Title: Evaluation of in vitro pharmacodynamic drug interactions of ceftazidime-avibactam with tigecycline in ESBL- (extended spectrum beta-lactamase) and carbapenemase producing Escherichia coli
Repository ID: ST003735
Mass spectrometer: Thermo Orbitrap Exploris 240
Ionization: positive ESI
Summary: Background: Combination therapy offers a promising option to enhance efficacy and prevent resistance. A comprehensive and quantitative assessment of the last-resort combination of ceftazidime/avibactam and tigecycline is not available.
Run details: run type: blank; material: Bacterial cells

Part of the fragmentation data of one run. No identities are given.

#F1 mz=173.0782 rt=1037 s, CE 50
strong (>30%): 67.6062 80.4036 96.2772 157.0940

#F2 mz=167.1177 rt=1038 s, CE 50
strong (>30%): 121.0853 167.1174 139.1231 94.2140 67.3864 104.5945 48.7401 85.7518 62.5473

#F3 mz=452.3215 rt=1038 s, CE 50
strong (>30%): 155.0703 151.0266 71.9766 228.7557 300.2403

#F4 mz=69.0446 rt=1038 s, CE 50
strong (>30%): 69.0446
medium (5-30%): 45.6733 67.0231

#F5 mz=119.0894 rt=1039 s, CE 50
strong (>30%): 102.0919 116.8813 63.9349

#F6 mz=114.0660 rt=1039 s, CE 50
strong (>30%): 44.0494 114.0660 68.0498

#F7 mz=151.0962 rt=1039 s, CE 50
strong (>30%): 64.7567 69.3127 42.3961 64.7915

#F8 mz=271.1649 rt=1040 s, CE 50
strong (>30%): 228.4303 228.3992
medium (5-30%): 112.0753 198.6253 117.8113 104.9105 69.6446 93.4862

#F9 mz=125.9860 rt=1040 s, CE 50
strong (>30%): 84.9596 59.9475 117.2241

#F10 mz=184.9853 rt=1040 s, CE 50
strong (>30%): 97.5283 56.6968 70.2947 119.1154 155.1256 45.1028 63.0185

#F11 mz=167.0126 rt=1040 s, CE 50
strong (>30%): 121.0843 139.1226 56.5565 42.3476

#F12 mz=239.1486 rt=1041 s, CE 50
strong (>30%): 228.4129 183.7887 164.5585 93.5880 89.5618 162.6426
